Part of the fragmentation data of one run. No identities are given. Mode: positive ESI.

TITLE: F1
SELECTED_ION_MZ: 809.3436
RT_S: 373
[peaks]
102.0809 <31>
124.0967 <38>
133.1035 <100>
134.1065 <8>
144.0958 <10>
146.1126 <28>
155.1194 <23>
168.1289 <12>
177.1355 <69>
221.1669 <16>
//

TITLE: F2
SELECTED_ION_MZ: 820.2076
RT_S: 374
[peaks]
102.0631 <40>
117.0855 <9>
124.0751 <37>
133.0801 <100>
146.0866 <31>
155.0919 <16>
168.0985 <11>
175.0884 <9>
177.1036 <58>
221.1278 <14>
//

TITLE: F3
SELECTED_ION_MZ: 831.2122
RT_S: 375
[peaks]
102.0628 <35>
124.0749 <42>
133.0801 <100>
144.0702 <9>
146.0868 <29>
155.0919 <22>
166.0814 <8>
168.0989 <9>
177.1039 <70>
221.1275 <17>
//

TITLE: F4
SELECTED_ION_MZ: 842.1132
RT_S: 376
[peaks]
102.0498 <44>
117.0705 <11>
124.0592 <45>
133.0632 <100>
146.0682 <32>
155.0720 <20>
168.0773 <13>
175.0656 <11>
177.0815 <67>
221.0999 <11>
//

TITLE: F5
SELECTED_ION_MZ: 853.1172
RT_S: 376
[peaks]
102.0499 <33>
117.0697 <11>
124.0590 <38>
133.0632 <100>
144.0520 <12>
146.0680 <32>
155.0721 <22>
168.0779 <13>
177.0814 <69>
221.1005 <17>
//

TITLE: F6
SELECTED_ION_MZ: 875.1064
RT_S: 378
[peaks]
102.0476 <33>
117.0678 <11>
124.0565 <37>
133.0603 <100>
144.0486 <10>
146.0651 <28>
155.0692 <16>
168.0741 <13>
177.0781 <71>
221.0948 <16>
//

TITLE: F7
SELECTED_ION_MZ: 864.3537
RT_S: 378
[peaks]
102.0473 <36>
113.0380 <12>
124.0564 <37>
133.0603 <100>
146.0657 <37>
155.0680 <23>
166.0569 <16>
168.0739 <17>
177.0777 <48>
221.0951 <13>
//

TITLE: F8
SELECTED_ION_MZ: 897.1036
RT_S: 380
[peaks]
102.0462 <33>
124.0549 <35>
133.0583 <100>
144.0465 <11>
146.0632 <26>
155.0667 <24>
166.0549 <13>
168.0717 <15>
177.0754 <72>
221.0923 <20>
//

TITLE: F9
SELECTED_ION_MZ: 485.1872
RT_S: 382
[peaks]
102.0445 <75>
124.0527 <33>
133.0562 <100>
138.0033 <18>
146.0612 <34>
152.0252 <25>
174.0334 <33>
177.0728 <42>
240.0557 <19>
251.0267 <19>
//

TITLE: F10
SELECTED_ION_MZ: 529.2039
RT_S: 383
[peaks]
102.0447 <57>
117.0671 <10>
124.0531 <54>
133.0560 <100>
134.0585 <12>
144.0435 <15>
146.0623 <16>
155.0626 <11>
177.0729 <49>
393.1194 <11>
//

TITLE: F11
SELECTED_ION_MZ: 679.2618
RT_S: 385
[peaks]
102.0450 <35>
124.0534 <33>
133.0569 <100>
144.0456 <36>
146.0613 <24>
155.0648 <14>
166.0535 <35>
177.0734 <65>
188.0620 <21>
221.0903 <20>
//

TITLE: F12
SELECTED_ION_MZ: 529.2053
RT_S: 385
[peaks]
102.0454 <36>
124.0543 <24>
133.0568 <100>
144.0451 <13>
146.0614 <24>
155.0661 <15>
166.0529 <15>
174.0334 <18>
177.0721 <46>
240.0600 <14>
//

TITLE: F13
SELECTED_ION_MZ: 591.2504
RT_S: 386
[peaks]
102.0490 <50>
124.0580 <48>
133.0618 <100>
144.0506 <25>
146.0668 <41>
155.0707 <12>
166.0596 <21>
168.0762 <12>
177.0796 <64>
221.0976 <16>
//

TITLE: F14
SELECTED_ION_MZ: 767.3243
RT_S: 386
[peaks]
102.0485 <44>
124.0581 <38>
133.0621 <100>
144.0500 <58>
146.0669 <36>
166.0605 <28>
177.0789 <73>
188.0690 <27>
210.0786 <26>
221.0975 <27>
//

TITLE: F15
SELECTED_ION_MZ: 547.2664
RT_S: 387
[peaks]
102.0544 <39>
124.0659 <23>
133.0696 <100>
138.0159 <15>
144.0598 <23>
146.0755 <34>
147.0190 <14>
160.0248 <17>
177.0897 <54>
188.0801 <18>
//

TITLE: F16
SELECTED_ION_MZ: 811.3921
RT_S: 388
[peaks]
102.0551 <44>
124.0647 <37>
133.0691 <100>
144.0600 <48>
146.0751 <49>
155.0784 <19>
166.0682 <33>
177.0904 <65>
188.0803 <32>
221.1105 <27>
//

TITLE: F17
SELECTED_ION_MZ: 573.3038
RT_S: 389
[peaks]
102.0605 <59>
124.0714 <57>
133.0759 <100>
144.0656 <38>
146.0823 <22>
155.0864 <29>
166.0773 <22>
168.0937 <21>
177.0992 <65>
188.0881 <25>
//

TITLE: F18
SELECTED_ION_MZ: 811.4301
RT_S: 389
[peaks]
102.0583 <51>
124.0701 <33>
129.0932 <28>
133.0752 <100>
144.0674 <27>
146.0833 <44>
177.1001 <60>
221.1214 <37>
235.7717 <30>
254.1227 <31>
//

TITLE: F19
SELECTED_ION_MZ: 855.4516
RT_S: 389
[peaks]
102.0598 <40>
124.0713 <29>
133.0756 <100>
144.0656 <46>
155.0873 <45>
166.0755 <47>
177.0984 <69>
188.0888 <28>
210.1073 <27>
221.1213 <38>
//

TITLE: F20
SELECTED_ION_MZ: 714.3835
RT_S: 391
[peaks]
102.0613 <33>
117.0826 <17>
124.0716 <43>
133.0778 <100>
144.0682 <37>
146.0854 <35>
155.0881 <20>
166.0792 <18>
168.0958 <20>
177.1007 <63>
//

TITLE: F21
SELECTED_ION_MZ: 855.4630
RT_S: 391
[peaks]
102.0622 <55>
120.0721 <38>
124.0714 <33>
133.0763 <100>
136.0659 <29>
146.0830 <43>
155.0910 <28>
177.1018 <39>
188.0929 <40>
342.1730 <29>
//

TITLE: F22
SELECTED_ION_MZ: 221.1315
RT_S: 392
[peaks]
132.0008 <8>
169.0301 <10>
171.0068 <13>
175.9703 <9>
178.9602 <8>
190.9952 <52>
197.9712 <10>
207.0259 <42>
208.0271 <10>
209.0044 <100>
//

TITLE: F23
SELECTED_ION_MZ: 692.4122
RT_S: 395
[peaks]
102.0668 <100>
124.0792 <46>
133.0854 <88>
144.0752 <36>
146.0926 <35>
166.0887 <47>
177.1119 <95>
178.1141 <25>
232.1298 <24>
602.0244 <26>
//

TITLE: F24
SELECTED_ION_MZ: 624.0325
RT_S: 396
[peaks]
393.9690 <2>
413.9749 <2>
415.9708 <2>
455.9855 <3>
475.9920 <3>
477.9878 <5>
540.0049 <11>
558.0153 <4>
622.0295 <100>
624.0333 <2>
//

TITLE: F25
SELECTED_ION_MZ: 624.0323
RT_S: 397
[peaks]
393.9690 <3>
413.9756 <2>
415.9727 <2>
455.9865 <2>
475.9921 <3>
477.9880 <5>
540.0056 <11>
558.0147 <4>
622.0293 <100>
624.0311 <2>
//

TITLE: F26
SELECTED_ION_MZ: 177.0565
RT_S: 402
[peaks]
93.0348 <2>
121.0298 <26>
122.0331 <3>
149.0248 <100>
150.0276 <11>
167.0358 <1>
//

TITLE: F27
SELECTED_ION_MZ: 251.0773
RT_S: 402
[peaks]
121.0054 <6>
121.0289 <13>
130.0102 <12>
149.0244 <100>
150.0274 <12>
166.9792 <9>
194.9774 <7>
195.0126 <9>
203.0003 <8>
204.9583 <7>
//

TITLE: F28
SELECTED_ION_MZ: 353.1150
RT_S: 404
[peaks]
121.0046 <7>
130.0097 <12>
149.0230 <16>
167.9965 <25>
177.0019 <27>
186.0070 <50>
195.0130 <100>
204.0180 <30>
209.0279 <7>
223.0434 <13>
//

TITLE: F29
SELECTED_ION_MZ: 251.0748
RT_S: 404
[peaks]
121.0279 <10>
148.9680 <7>
149.0231 <100>
150.0279 <11>
158.0002 <7>
166.9790 <8>
179.9951 <8>
193.9929 <7>
195.0113 <8>
238.9634 <13>
//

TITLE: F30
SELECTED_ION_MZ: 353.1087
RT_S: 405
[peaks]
102.9922 <9>
121.0023 <8>
130.0075 <15>
149.0206 <20>
167.9937 <24>
176.9987 <31>
186.0040 <48>
195.0094 <100>
204.0143 <32>
223.0399 <11>
//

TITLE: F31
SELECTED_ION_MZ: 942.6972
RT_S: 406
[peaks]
120.0792 <92>
129.0999 <100>
159.0865 <33>
215.1343 <33>
216.0953 <47>
259.1032 <34>
716.4314 <29>
716.9318 <31>
823.4910 <40>
840.3693 <33>
//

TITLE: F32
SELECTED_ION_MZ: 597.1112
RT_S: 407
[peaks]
133.0852 <7>
251.0165 <13>
269.0260 <9>
281.0440 <61>
282.0482 <9>
299.0533 <100>
300.0565 <16>
317.0635 <22>
375.0257 <13>
393.0378 <11>
//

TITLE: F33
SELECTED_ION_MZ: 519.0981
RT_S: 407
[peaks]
189.0179 <59>
207.0281 <63>
225.0399 <57>
233.0065 <98>
243.0496 <29>
251.0173 <67>
269.0263 <100>
297.0120 <49>
315.0236 <86>
333.0321 <43>
//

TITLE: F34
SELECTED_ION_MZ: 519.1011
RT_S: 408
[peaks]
189.0199 <28>
207.0307 <49>
225.0381 <63>
233.0088 <78>
243.0480 <29>
251.0185 <75>
269.0279 <100>
297.0139 <89>
315.0263 <100>
333.0337 <51>
//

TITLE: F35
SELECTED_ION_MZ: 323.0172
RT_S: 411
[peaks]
121.0262 <13>
149.0210 <100>
189.0162 <14>
204.9565 <10>
207.0301 <10>
222.9664 <14>
223.0035 <9>
225.0394 <11>
233.0052 <11>
269.0283 <8>
//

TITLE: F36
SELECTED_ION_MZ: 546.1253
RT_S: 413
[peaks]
149.0225 <47>
225.0449 <29>
233.0118 <22>
251.0215 <46>
269.0325 <31>
279.0318 <54>
323.0194 <30>
324.0374 <50>
342.0473 <100>
343.0544 <36>
//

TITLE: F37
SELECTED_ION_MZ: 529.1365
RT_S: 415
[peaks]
189.0207 <16>
207.0313 <23>
225.0431 <19>
233.0105 <28>
251.0206 <72>
269.0327 <71>
307.0467 <89>
308.0501 <13>
325.0599 <100>
326.0615 <20>
//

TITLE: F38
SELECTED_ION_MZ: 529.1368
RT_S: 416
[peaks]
149.0217 <16>
207.0307 <26>
225.0437 <21>
233.0107 <34>
251.0190 <41>
269.0331 <46>
307.0475 <84>
308.0494 <21>
325.0591 <100>
326.0595 <21>
//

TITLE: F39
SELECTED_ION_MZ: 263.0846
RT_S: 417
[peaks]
111.9986 <22>
121.0048 <25>
130.0099 <52>
139.0158 <35>
149.0242 <30>
177.0000 <40>
186.0060 <73>
195.0120 <100>
204.0172 <50>
263.0818 <42>
//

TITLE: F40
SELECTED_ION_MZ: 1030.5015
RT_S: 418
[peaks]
120.0813 <47>
129.1021 <35>
159.0903 <100>
316.1640 <32>
344.1602 <38>
416.7489 <29>
475.2863 <51>
542.2239 <37>
574.3423 <47>
741.3741 <35>
//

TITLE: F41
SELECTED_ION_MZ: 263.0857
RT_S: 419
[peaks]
93.9902 <32>
121.0044 <37>
130.0092 <41>
139.0146 <34>
149.0215 <61>
160.9892 <21>
176.9988 <41>
186.0073 <43>
195.0108 <100>
204.0174 <64>
//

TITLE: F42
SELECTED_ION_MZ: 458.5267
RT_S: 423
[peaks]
149.0229 <76>
177.0526 <100>
213.0561 <16>
223.0975 <23>
233.0829 <16>
245.0764 <15>
251.0277 <16>
252.0339 <17>
269.0370 <15>
281.0446 <30>
//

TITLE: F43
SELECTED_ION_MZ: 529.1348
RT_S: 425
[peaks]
189.0160 <30>
207.0331 <27>
225.0400 <39>
233.0132 <34>
251.0216 <71>
269.0324 <30>
270.0371 <27>
307.0497 <100>
325.0587 <88>
326.0621 <25>
//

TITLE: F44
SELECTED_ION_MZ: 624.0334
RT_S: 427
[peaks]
331.9519 <2>
393.9695 <3>
413.9757 <3>
415.9716 <2>
455.9865 <3>
475.9928 <3>
477.9878 <5>
540.0046 <11>
558.0151 <4>
622.0290 <100>
//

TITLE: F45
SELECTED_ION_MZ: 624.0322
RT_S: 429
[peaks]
393.9695 <4>
413.9743 <2>
415.9706 <2>
455.9857 <3>
475.9920 <4>
477.9880 <5>
540.0051 <13>
558.0142 <4>
622.0288 <100>
624.0336 <2>
//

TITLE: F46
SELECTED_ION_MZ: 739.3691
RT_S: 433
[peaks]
120.0808 <65>
129.1023 <100>
136.0750 <62>
143.1209 <33>
157.0949 <35>
159.0924 <40>
170.0434 <33>
185.1291 <48>
269.0314 <34>
517.2834 <88>
//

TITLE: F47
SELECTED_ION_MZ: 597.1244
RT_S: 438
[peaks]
133.0829 <17>
225.0416 <15>
233.0124 <21>
245.0736 <17>
281.0492 <39>
282.0535 <26>
299.0615 <100>
300.0663 <22>
317.0701 <39>
393.0435 <26>
//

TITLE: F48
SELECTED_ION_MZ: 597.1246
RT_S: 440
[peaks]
124.0807 <30>
177.1079 <20>
251.0185 <22>
281.0488 <98>
282.0552 <20>
299.0592 <100>
300.0602 <32>
317.0693 <43>
375.0424 <23>
518.2904 <20>
//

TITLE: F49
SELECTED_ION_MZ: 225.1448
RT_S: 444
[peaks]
73.0450 <1>
93.0338 <2>
121.0285 <12>
122.0298 <2>
149.0227 <100>
150.0260 <19>
151.0293 <1>
177.0547 <2>
//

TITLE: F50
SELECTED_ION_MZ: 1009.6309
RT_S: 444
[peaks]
120.0800 <82>
129.1015 <53>
136.0752 <100>
183.1478 <48>
244.0932 <75>
314.1143 <46>
315.1285 <69>
326.1717 <74>
794.4018 <56>
907.4822 <54>
//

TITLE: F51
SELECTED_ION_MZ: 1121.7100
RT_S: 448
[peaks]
120.0800 <50>
136.0749 <63>
183.1480 <56>
204.1337 <47>
314.1156 <61>
315.1279 <63>
326.1698 <100>
454.2270 <55>
794.4020 <56>
907.4854 <54>
//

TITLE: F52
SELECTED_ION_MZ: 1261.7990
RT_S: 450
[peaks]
120.0808 <45>
136.0748 <47>
204.1328 <54>
314.1170 <54>
326.1701 <100>
454.2278 <66>
631.3372 <60>
794.4011 <69>
907.4814 <61>
1020.5738 <49>
//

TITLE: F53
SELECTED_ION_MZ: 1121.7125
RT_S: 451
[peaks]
120.0819 <63>
129.1005 <54>
136.0748 <74>
183.1484 <49>
204.1330 <57>
244.0941 <60>
315.1288 <65>
326.1707 <100>
794.4000 <63>
907.4876 <55>
//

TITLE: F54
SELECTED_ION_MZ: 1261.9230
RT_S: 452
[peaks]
183.1481 <47>
204.1342 <41>
314.1166 <59>
315.1263 <40>
326.1703 <100>
454.2283 <46>
741.3185 <46>
794.4018 <58>
795.4034 <49>
907.4849 <38>
//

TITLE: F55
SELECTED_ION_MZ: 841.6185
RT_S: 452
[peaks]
120.0807 <100>
129.1022 <71>
136.0748 <74>
157.1299 <32>
183.1485 <40>
242.1486 <36>
244.0919 <34>
284.1941 <41>
315.1284 <35>
794.4031 <32>
//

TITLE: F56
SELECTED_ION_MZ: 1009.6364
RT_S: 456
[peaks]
120.0799 <100>
129.1017 <69>
136.0746 <59>
183.1494 <25>
204.1323 <23>
284.1961 <24>
314.1151 <29>
315.1266 <34>
326.1697 <38>
794.3989 <27>
//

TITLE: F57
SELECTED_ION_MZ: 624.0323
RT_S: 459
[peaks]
331.9517 <2>
393.9695 <3>
415.9723 <2>
455.9857 <3>
475.9915 <3>
477.9893 <6>
540.0056 <11>
558.0147 <4>
622.0295 <100>
624.0327 <2>
//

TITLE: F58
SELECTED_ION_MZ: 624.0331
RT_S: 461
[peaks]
393.9695 <3>
413.9758 <2>
415.9726 <2>
455.9862 <3>
475.9921 <3>
477.9879 <5>
540.0051 <12>
558.0149 <4>
622.0288 <100>
624.0320 <3>
//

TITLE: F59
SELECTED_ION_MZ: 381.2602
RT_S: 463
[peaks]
115.9591 <28>
140.9963 <24>
158.9624 <17>
171.0620 <58>
227.1008 <17>
245.0706 <22>
295.1939 <20>
313.1958 <21>
331.2222 <21>
381.2592 <100>
//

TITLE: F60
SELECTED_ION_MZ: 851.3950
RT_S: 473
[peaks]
120.0791 <38>
129.1003 <24>
138.0544 <37>
168.0645 <21>
187.1084 <24>
199.1811 <23>
274.0941 <22>
416.2444 <22>
437.1927 <100>
438.1934 <50>
//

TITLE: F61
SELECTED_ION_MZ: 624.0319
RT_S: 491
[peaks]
331.9532 <2>
393.9699 <3>
415.9704 <2>
455.9870 <3>
475.9915 <3>
477.9882 <5>
540.0054 <12>
558.0159 <4>
622.0290 <100>
624.0317 <3>
//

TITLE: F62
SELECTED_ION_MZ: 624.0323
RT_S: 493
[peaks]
393.9695 <4>
413.9760 <2>
415.9720 <2>
455.9874 <3>
475.9922 <3>
477.9887 <6>
540.0043 <13>
558.0156 <5>
622.0287 <100>
624.0318 <3>
//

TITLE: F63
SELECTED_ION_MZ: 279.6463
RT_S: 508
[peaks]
104.1065 <46>
112.9903 <27>
136.9321 <52>
154.9416 <24>
162.9468 <44>
166.0592 <20>
180.9578 <24>
184.0726 <100>
198.9682 <18>
210.9639 <20>
//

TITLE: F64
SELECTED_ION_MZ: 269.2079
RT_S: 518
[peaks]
112.9908 <12>
118.9198 <23>
133.9713 <15>
136.9306 <100>
143.0849 <12>
154.9411 <45>
180.9545 <20>
190.9612 <12>
194.9149 <13>
210.9652 <17>
//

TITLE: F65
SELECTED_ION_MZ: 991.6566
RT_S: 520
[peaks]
104.1054 <12>
184.0706 <21>
185.0735 <1>
478.3209 <4>
479.3222 <1>
496.3325 <100>
497.3347 <23>
498.3369 <3>
510.3462 <1>
991.6559 <10>
//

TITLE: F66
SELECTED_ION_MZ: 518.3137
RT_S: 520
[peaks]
104.1053 <32>
146.9789 <23>
184.0699 <21>
313.2680 <24>
314.2715 <5>
459.2404 <100>
460.2434 <25>
461.2439 <5>
478.3198 <3>
518.3120 <14>
//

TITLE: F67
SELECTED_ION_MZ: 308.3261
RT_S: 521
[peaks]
104.1056 <17>
112.9881 <35>
124.9976 <18>
136.9297 <11>
158.0392 <11>
162.9434 <15>
180.9553 <12>
184.0696 <100>
192.9525 <12>
198.9644 <11>
//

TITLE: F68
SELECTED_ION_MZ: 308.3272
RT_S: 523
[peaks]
104.1047 <59>
112.9898 <38>
124.9977 <36>
136.9285 <27>
149.0287 <22>
158.0386 <19>
162.9442 <26>
180.9537 <29>
184.0699 <100>
258.0159 <20>
//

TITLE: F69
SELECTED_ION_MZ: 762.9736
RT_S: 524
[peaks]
104.1066 <100>
184.0718 <23>
313.2680 <17>
459.2426 <68>
460.2589 <20>
478.3255 <19>
496.3405 <22>
515.3104 <30>
515.8062 <20>
518.3186 <73>
//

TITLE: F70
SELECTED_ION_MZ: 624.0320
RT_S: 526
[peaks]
393.9693 <3>
413.9768 <2>
415.9716 <2>
455.9856 <3>
475.9912 <3>
477.9880 <5>
540.0045 <12>
558.0147 <4>
622.0291 <100>
624.0334 <3>
//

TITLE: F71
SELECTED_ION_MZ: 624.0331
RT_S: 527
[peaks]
331.9518 <2>
393.9695 <3>
413.9763 <2>
455.9867 <2>
475.9920 <3>
477.9876 <6>
540.0049 <14>
558.0146 <5>
622.0292 <100>
624.0338 <2>
//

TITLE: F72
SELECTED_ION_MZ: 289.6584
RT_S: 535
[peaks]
104.1060 <23>
124.9990 <35>
170.9110 <26>
184.0714 <78>
188.9234 <24>
196.9278 <45>
214.9405 <50>
237.9901 <87>
256.0018 <100>
282.0122 <28>
//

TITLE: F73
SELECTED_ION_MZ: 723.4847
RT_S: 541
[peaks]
116.0732 <7>
184.0750 <7>
228.1174 <8>
291.2233 <9>
332.0861 <8>
343.1013 <7>
441.2304 <11>
598.2869 <8>
622.0137 <9>
723.4839 <100>
//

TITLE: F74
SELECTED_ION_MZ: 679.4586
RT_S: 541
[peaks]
104.1061 <12>
124.0768 <5>
233.7873 <6>
308.0018 <5>
339.2979 <8>
544.3353 <5>
547.7986 <5>
622.0239 <5>
623.0223 <5>
679.4575 <100>
//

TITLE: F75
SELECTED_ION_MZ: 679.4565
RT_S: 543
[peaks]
177.1113 <9>
184.0714 <11>
184.0938 <10>
210.1138 <7>
307.1791 <7>
364.1205 <8>
476.2385 <7>
494.1482 <7>
622.0412 <8>
679.4587 <100>
//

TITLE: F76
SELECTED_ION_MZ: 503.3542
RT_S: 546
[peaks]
124.9990 <6>
184.0705 <5>
313.2685 <6>
322.2531 <5>
365.3050 <8>
443.2466 <7>
459.2463 <6>
460.2471 <5>
481.7705 <5>
503.3535 <100>
//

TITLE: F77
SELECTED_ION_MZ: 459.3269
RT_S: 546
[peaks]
166.8676 <4>
172.9537 <4>
176.9938 <5>
269.2133 <5>
271.0969 <4>
292.3058 <6>
390.2912 <5>
417.2352 <12>
424.8346 <4>
459.3258 <100>
//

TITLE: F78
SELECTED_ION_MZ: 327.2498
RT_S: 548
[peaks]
133.1008 <11>
150.0683 <13>
167.0842 <13>
170.0512 <12>
177.0681 <17>
179.0945 <15>
195.0766 <19>
197.9041 <12>
311.1601 <12>
327.2502 <100>
//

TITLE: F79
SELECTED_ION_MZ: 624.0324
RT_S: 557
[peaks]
331.9540 <2>
393.9698 <4>
413.9748 <2>
455.9861 <2>
475.9912 <3>
477.9888 <5>
540.0043 <12>
558.0158 <3>
622.0287 <100>
624.0336 <2>
//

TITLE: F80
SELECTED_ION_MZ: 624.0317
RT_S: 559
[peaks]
393.9703 <3>
413.9764 <2>
415.9711 <2>
455.9863 <2>
475.9930 <3>
477.9876 <5>
540.0046 <13>
558.0150 <4>
622.0287 <100>
624.0302 <3>
//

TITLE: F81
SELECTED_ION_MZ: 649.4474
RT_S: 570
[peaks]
133.0865 <15>
157.0884 <11>
184.0722 <51>
263.0715 <12>
301.1446 <19>
335.1227 <12>
375.2484 <17>
383.7607 <14>
518.1703 <11>
649.4478 <100>
//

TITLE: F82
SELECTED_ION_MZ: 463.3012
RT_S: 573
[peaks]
150.9448 <9>
153.0881 <6>
180.1825 <6>
206.9832 <6>
292.2945 <6>
294.3148 <60>
295.3202 <7>
312.3262 <23>
448.3131 <6>
463.3007 <100>
//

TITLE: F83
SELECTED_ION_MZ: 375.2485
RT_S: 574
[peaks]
123.1001 <9>
131.0675 <10>
149.0206 <9>
184.0722 <9>
248.0616 <12>
249.1066 <15>
254.1438 <12>
313.2031 <9>
339.2202 <10>
375.2495 <100>
//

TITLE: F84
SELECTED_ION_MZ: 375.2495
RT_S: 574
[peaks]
105.0697 <10>
114.9879 <12>
172.9693 <10>
206.0765 <11>
241.1108 <11>
245.2240 <12>
273.0558 <11>
328.1748 <11>
331.2097 <11>
375.2493 <100>
//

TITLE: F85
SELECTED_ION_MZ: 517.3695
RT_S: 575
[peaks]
136.9326 <5>
138.9237 <6>
169.0316 <8>
184.0713 <8>
239.9578 <8>
240.9543 <7>
258.9644 <6>
262.0891 <6>
291.1657 <6>
517.3694 <100>
//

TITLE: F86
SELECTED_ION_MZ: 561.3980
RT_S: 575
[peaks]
89.0618 <11>
122.1009 <10>
150.9478 <10>
184.0735 <14>
188.1124 <11>
284.1769 <11>
295.0281 <10>
341.2407 <10>
423.1523 <14>
561.3926 <100>
//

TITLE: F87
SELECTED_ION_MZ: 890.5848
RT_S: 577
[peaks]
294.3142 <16>
312.3247 <9>
313.2721 <7>
392.2875 <7>
448.3166 <11>
449.3214 <10>
466.3279 <100>
467.3316 <19>
469.2332 <17>
625.2822 <6>
//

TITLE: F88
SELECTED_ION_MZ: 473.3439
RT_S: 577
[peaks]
134.0013 <4>
154.0193 <4>
157.9791 <5>
191.1729 <5>
197.0996 <4>
213.9926 <4>
303.1824 <4>
440.7757 <4>
471.2476 <12>
473.3423 <100>
//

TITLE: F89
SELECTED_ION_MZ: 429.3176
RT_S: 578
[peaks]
113.0002 <21>
169.0250 <9>
271.9798 <5>
314.2788 <7>
315.2780 <6>
321.2087 <6>
337.1771 <5>
355.1963 <6>
357.2277 <4>
429.3174 <100>
//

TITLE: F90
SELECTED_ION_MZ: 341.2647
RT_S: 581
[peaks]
97.1011 <7>
157.0236 <7>
159.0025 <8>
160.1199 <7>
161.0947 <8>
166.1596 <7>
285.0789 <8>
321.2012 <9>
339.2178 <12>
341.2654 <100>
//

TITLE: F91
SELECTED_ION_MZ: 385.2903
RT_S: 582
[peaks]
123.9529 <8>
199.9646 <7>
213.8616 <8>
321.2071 <12>
339.2199 <8>
357.2310 <12>
358.2304 <7>
383.0367 <8>
383.1808 <7>
385.2912 <100>
//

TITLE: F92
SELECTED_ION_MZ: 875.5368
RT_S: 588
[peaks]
169.0251 <100>
170.0295 <13>
187.0361 <19>
265.2478 <10>
313.2712 <35>
314.2777 <11>
339.2871 <41>
340.2978 <13>
407.2539 <22>
433.2687 <16>
//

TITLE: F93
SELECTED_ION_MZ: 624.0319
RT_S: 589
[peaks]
393.9684 <3>
413.9767 <2>
415.9708 <2>
455.9861 <2>
475.9915 <3>
477.9895 <4>
540.0052 <12>
558.0141 <5>
622.0289 <100>
624.0310 <2>
//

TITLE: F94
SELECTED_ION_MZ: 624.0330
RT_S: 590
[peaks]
393.9701 <3>
413.9755 <3>
415.9719 <2>
455.9851 <2>
475.9932 <3>
477.9877 <5>
540.0051 <12>
558.0151 <4>
622.0291 <100>
624.0323 <2>
//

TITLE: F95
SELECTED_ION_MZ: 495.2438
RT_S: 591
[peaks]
156.9621 <47>
173.0243 <11>
184.0716 <14>
212.9862 <14>
313.2674 <11>
313.3378 <12>
320.3345 <10>
463.2174 <51>
464.2190 <14>
495.2429 <100>
//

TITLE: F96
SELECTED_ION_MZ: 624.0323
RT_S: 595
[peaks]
393.9699 <3>
413.9764 <2>
415.9704 <2>
455.9864 <3>
475.9917 <4>
477.9874 <6>
540.0041 <13>
558.0148 <5>
622.0286 <100>
624.0328 <3>
//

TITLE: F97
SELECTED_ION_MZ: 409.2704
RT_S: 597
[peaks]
94.9876 <5>
95.0844 <6>
112.9992 <100>
139.0140 <7>
169.0255 <96>
170.0277 <11>
223.9514 <4>
225.8742 <4>
328.0019 <4>
331.2354 <4>
//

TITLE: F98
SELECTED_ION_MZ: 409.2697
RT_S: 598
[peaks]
94.9886 <4>
102.8928 <3>
112.9991 <100>
114.0026 <3>
139.0133 <4>
149.0229 <3>
151.0120 <5>
169.0250 <88>
170.0273 <12>
255.2668 <3>
//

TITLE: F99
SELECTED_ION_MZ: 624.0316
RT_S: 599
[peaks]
331.9522 <2>
393.9685 <3>
415.9693 <3>
455.9855 <3>
475.9918 <4>
477.9867 <5>
540.0053 <12>
558.0156 <4>
622.0284 <100>
624.0300 <3>
//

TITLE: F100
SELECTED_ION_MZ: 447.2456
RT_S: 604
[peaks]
95.0883 <15>
112.9996 <62>
169.0248 <96>
265.2466 <15>
313.2714 <19>
331.2209 <12>
337.2684 <13>
339.2891 <100>
369.2961 <23>
447.2494 <24>
//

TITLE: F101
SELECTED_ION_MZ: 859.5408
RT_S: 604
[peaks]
113.0009 <34>
169.0255 <100>
339.2878 <67>
340.2919 <41>
409.2623 <26>
411.2868 <24>
433.2709 <27>
434.2705 <25>
453.2312 <29>
495.2604 <26>
//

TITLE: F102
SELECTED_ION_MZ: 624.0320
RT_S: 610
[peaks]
393.9694 <3>
413.9757 <2>
415.9710 <2>
455.9857 <3>
475.9918 <4>
477.9885 <5>
540.0049 <14>
558.0159 <4>
622.0290 <100>
624.0322 <2>
//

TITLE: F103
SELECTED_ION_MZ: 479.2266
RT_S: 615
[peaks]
105.0900 <8>
112.9988 <10>
156.9662 <16>
169.0254 <17>
175.1511 <8>
249.1189 <8>
317.1986 <10>
365.3048 <9>
449.2469 <9>
479.2277 <100>
//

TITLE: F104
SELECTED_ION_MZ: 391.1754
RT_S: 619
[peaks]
155.0082 <16>
163.0114 <13>
207.8868 <10>
227.9014 <10>
249.0771 <11>
267.1624 <15>
281.1459 <10>
306.9841 <15>
389.2532 <11>
391.1745 <100>
//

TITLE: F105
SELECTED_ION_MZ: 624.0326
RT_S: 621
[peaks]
331.9523 <2>
393.9713 <3>
413.9758 <2>
455.9862 <2>
475.9934 <3>
477.9881 <5>
540.0046 <12>
558.0151 <4>
622.0291 <100>
624.0334 <2>
//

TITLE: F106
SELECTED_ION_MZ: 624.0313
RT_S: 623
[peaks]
393.9692 <3>
413.9744 <2>
415.9708 <2>
455.9855 <3>
475.9921 <3>
477.9872 <5>
540.0043 <11>
558.0140 <4>
622.0287 <100>
624.0308 <2>
//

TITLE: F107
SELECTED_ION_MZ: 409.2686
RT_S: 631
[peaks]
83.0351 <8>
112.9988 <100>
159.9942 <8>
169.0263 <72>
170.0296 <9>
188.9503 <9>
194.0805 <8>
233.2315 <9>
303.1442 <9>
326.9481 <10>
//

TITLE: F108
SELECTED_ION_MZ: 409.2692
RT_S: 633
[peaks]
99.9899 <11>
113.0008 <35>
134.9047 <11>
136.9673 <11>
141.9593 <11>
169.0247 <100>
170.0001 <14>
268.1446 <11>
355.2127 <11>
407.3036 <10>
//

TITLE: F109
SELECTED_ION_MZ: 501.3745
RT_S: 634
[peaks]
113.0005 <6>
119.0843 <6>
133.1007 <6>
168.9565 <10>
194.9677 <6>
232.9834 <6>
395.9704 <6>
475.2136 <7>
498.2669 <12>
501.3749 <100>
//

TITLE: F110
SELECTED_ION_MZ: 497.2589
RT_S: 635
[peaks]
141.0238 <17>
156.9605 <45>
167.0936 <18>
184.0709 <37>
223.9574 <15>
465.2354 <39>
466.2570 <17>
467.2377 <22>
470.0926 <16>
497.2576 <100>
//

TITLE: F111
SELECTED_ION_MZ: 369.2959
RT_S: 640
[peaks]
128.0921 <8>
139.9965 <8>
188.9558 <7>
191.0024 <9>
193.0186 <8>
233.1495 <7>
261.0571 <7>
289.8342 <8>
297.9854 <7>
369.2952 <100>
//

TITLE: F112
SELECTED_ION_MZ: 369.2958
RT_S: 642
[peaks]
148.9769 <8>
181.0480 <7>
183.0461 <12>
191.0118 <7>
199.0241 <8>
228.9978 <7>
232.1156 <8>
246.0432 <7>
258.1586 <7>
369.2965 <100>
//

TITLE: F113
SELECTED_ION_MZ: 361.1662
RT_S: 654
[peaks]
140.9850 <100>
150.9805 <49>
154.9982 <68>
157.0134 <49>
167.0006 <71>
170.9930 <72>
203.0197 <48>
205.0134 <49>
211.0250 <48>
223.0235 <51>
//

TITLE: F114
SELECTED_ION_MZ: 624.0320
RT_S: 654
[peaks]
393.9681 <4>
413.9752 <2>
415.9707 <2>
455.9862 <2>
475.9915 <3>
477.9872 <5>
540.0051 <11>
558.0146 <4>
622.0290 <100>
624.0308 <2>
//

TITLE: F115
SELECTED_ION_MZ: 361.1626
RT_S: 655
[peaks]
130.9985 <72>
140.9856 <54>
154.9964 <100>
166.9993 <64>
169.0118 <51>
174.9872 <52>
181.0101 <54>
185.0078 <54>
189.0050 <58>
211.0216 <71>
//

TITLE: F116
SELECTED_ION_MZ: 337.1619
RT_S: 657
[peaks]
153.0145 <46>
154.9962 <35>
165.0181 <41>
170.9932 <100>
174.9857 <61>
185.0076 <62>
187.0049 <34>
189.0007 <44>
190.9983 <33>
198.9946 <34>
//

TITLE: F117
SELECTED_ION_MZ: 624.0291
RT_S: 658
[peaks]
393.9667 <3>
413.9735 <2>
415.9691 <2>
455.9829 <2>
475.9899 <3>
477.9849 <5>
540.0026 <11>
558.0115 <3>
622.0256 <100>
624.0298 <2>
//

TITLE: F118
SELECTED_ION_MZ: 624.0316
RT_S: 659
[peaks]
331.9522 <2>
393.9693 <4>
413.9757 <3>
455.9850 <3>
475.9923 <3>
477.9873 <6>
540.0045 <13>
558.0153 <4>
622.0286 <100>
624.0316 <3>
//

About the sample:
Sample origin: Homo sapiens
Mass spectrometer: maXis
Preparation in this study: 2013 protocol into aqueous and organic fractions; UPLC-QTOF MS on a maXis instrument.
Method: aqueous extract, maXis
Material: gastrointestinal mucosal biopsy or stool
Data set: Human dataset
Keywords: Human, Gastrointestinal tract
